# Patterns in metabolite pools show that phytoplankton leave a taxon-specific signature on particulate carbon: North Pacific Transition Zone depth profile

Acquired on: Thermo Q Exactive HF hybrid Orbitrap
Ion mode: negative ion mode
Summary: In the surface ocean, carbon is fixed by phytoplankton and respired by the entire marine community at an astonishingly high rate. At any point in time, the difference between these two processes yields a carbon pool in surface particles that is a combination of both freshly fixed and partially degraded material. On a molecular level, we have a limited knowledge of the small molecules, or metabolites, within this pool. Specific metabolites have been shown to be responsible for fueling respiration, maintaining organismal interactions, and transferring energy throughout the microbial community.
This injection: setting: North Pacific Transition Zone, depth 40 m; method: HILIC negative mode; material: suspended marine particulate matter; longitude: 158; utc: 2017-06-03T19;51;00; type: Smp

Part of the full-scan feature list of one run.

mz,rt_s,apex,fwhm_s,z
226.055,101,1.0e5,10,-
354.234,102,3.8e5,15,-
363.182,102,3.6e5,14,-
263.130,102,2.2e5,5,-
370.229,102,1.9e5,10,-
398.261,102,1.2e5,5,-
346.873,102,9.7e4,7,-
311.187,103,4.3e5,6,-
61.027,103,3.0e5,10,-
238.078,103,2.6e5,7,-
249.150,103,1.2e5,5,-
233.119,104,3.7e5,6,-
227.588,105,2.3e5,16,-
381.192,105,2.0e5,25,-
64.000,105,1.7e5,7,-
206.044,105,3.9e5,6,-
382.266,105,3.3e5,6,-
173.118,105,2.8e5,5,-
165.040,105,1.8e5,12,-
279.161,106,1.4e5,5,-
221.118,107,3.3e5,6,-
194.868,107,1.7e5,14,-
321.172,107,1.1e5,6,-
214.833,108,2.7e5,36,-
309.208,108,2.7e5,15,-
125.899,108,2.4e5,30,-
379.177,108,1.9e5,22,-
327.219,108,1.8e5,6,-
154.087,108,1.4e5,23,-
117.018,108,1.3e5,10,-
173.045,108,1.2e5,6,-
135.944,109,4.4e5,6,-
245.119,109,2.3e5,7,-
199.134,109,2.3e5,5,-
129.055,109,1.8e5,21,-
60.957,110,3.8e5,107,-
60.974,111,2.0e5,34,-
263.130,111,1.3e5,6,-
113.060,111,1.1e5,5,-
217.051,112,3.2e5,8,-
351.219,112,2.1e5,9,-
159.102,112,1.4e5,6,-
194.559,113,2.2e5,5,-
78.918,113,1.8e5,11,-
89.023,113,1.3e5,12,-
256.086,114,1.6e5,16,-
91.039,114,1.3e5,8,-
227.585,115,2.4e5,25,-
61.010,115,1.9e5,11,-
195.102,115,2.3e5,6,-
193.087,115,1.7e5,8,-
183.102,115,1.2e5,5,-
277.156,117,3.6e5,11,-
236.589,118,2.9e5,8,-
76.969,119,1.4e5,16,-
201.149,121,2.2e5,5,-
151.039,121,1.5e5,39,-
158.911,122,3.2e5,8,-
155.071,122,1.1e5,15,-
133.065,122,8.8e4,7,-
181.087,123,2.7e5,6,-
227.584,123,2.5e5,8,-
167.054,123,1.4e5,11,-
127.039,123,9.5e4,9,-
157.051,124,3.7e5,5,-
123.055,124,2.7e5,7,-
173.045,124,1.0e5,17,-
137.035,124,1.0e5,8,-
112.985,125,3.1e5,6,-
213.073,125,1.4e5,9,-
331.192,125,2.6e5,7,-
81.045,125,1.5e5,38,-
78.918,125,1.4e5,19,-
314.209,125,1.1e5,6,-
261.128,127,2.5e5,14,-
171.102,128,3.1e5,17,-
263.141,128,2.4e5,13,-
383.097,129,3.7e5,6,-
346.872,130,1.8e5,6,-
125.060,130,1.6e5,11,-
250.037,130,1.3e5,12,-
205.160,130,1.1e5,11,-
107.933,130,1.0e5,4,-
60.979,131,2.5e5,46,-
61.005,131,2.4e5,5,-
103.998,131,1.3e5,36,-
157.015,132,1.5e5,40,-
130.930,132,1.4e5,8,-
100.039,132,1.2e5,9,-
138.019,133,4.1e5,6,-
99.044,133,1.1e5,13,-
129.055,134,2.3e5,21,-
149.060,134,1.7e5,4,-
180.033,135,2.3e5,4,-
167.071,135,1.8e5,6,-
107.035,135,4.6e5,5,-
199.097,135,3.2e5,11,-
323.151,135,1.5e5,8,-
158.008,135,1.4e5,6,-
148.051,135,1.3e5,7,-
167.054,135,1.3e5,5,-
93.000,136,2.9e5,4,-
367.213,136,2.5e5,9,-
60.974,136,1.8e5,8,-
163.076,137,3.1e5,13,-
92.021,137,1.8e5,4,-
284.268,137,1.5e5,42,-
281.140,137,1.3e5,5,-
97.028,138,4.2e5,4,-
61.027,138,3.1e5,22,-
61.036,138,3.1e5,65,-
131.070,138,2.5e5,4,-
183.102,138,2.5e5,10,-
300.193,138,2.2e5,6,-
171.066,138,2.2e5,5,-
247.113,138,1.9e5,6,-
102.055,138,1.2e5,16,-
227.093,138,9.2e4,12,-
169.087,139,4.3e5,5,-
157.086,139,2.9e5,7,-
286.178,139,2.7e5,5,-
330.204,139,2.6e5,7,-
143.071,139,2.6e5,6,-
401.242,139,1.5e5,5,-
249.971,139,1.3e5,13,-
293.151,140,4.2e5,4,-
167.087,140,2.5e5,5,-
201.124,140,1.9e5,15,-
61.009,140,1.6e5,15,-
210.059,140,1.4e5,17,-
100.039,140,1.3e5,7,-
397.187,140,1.2e5,5,-
101.035,141,3.4e5,10,-
117.928,144,1.7e5,22,-
173.045,144,1.0e5,7,-
187.061,145,1.1e5,5,-
256.086,145,2.0e5,37,-
226.109,145,1.5e5,12,-
199.170,145,1.3e5,24,-
139.006,145,1.3e5,13,-
91.029,146,4.5e5,9,-
82.040,146,3.7e5,5,-
92.024,146,2.7e5,10,-
121.051,146,2.1e5,9,-
148.051,146,1.8e5,14,-
105.045,146,1.7e5,9,-
134.035,146,1.6e5,15,-
130.040,146,1.6e5,9,-
133.051,146,1.5e5,7,-
355.099,146,1.4e5,16,-
110.035,146,1.4e5,14,-
123.055,147,2.1e5,22,-
80.916,147,1.5e5,21,-
145.051,148,2.9e5,9,-
120.056,148,2.2e5,10,-
118.040,148,1.3e5,9,-
209.046,149,2.3e5,7,-
137.035,149,7.9e4,11,-
215.074,150,1.1e5,9,-
61.027,151,3.2e5,9,-
89.023,151,1.5e5,22,-
213.073,151,1.5e5,30,-
91.039,151,1.0e5,16,-
117.018,153,1.3e5,13,-
117.091,153,1.1e5,10,-
138.019,154,1.6e5,5,-
249.971,154,1.2e5,14,-
78.918,154,1.2e5,5,-
100.960,155,1.3e5,13,-
176.843,155,1.3e5,6,-
250.037,155,1.6e5,30,-
88.003,155,1.6e5,27,-
99.044,155,9.1e4,9,-
72.992,156,1.2e5,6,-
61.037,157,1.5e5,14,-
99.925,157,1.1e5,7,-
61.002,159,4.2e5,5,-
60.974,159,1.6e5,34,-
81.045,161,1.0e5,5,-
60.977,163,1.8e5,15,-
61.008,164,1.9e5,30,-
421.169,164,1.2e5,25,-
227.202,165,1.7e5,10,-
346.873,165,1.5e5,33,-
78.918,166,1.3e5,14,-
227.581,167,2.0e5,39,-
226.054,167,1.3e5,21,-
241.083,169,1.9e5,27,-
194.868,169,1.7e5,45,-
98.024,169,1.6e5,78,-
89.023,169,1.3e5,8,-
127.896,170,1.2e5,21,-
91.029,172,3.8e5,19,-
82.029,172,2.6e5,8,-
80.916,172,2.0e5,25,-
157.050,172,1.5e5,14,-
160.911,173,2.0e5,27,-
284.268,173,1.7e5,20,-
61.027,174,3.3e5,29,-
154.087,174,1.1e5,10,-
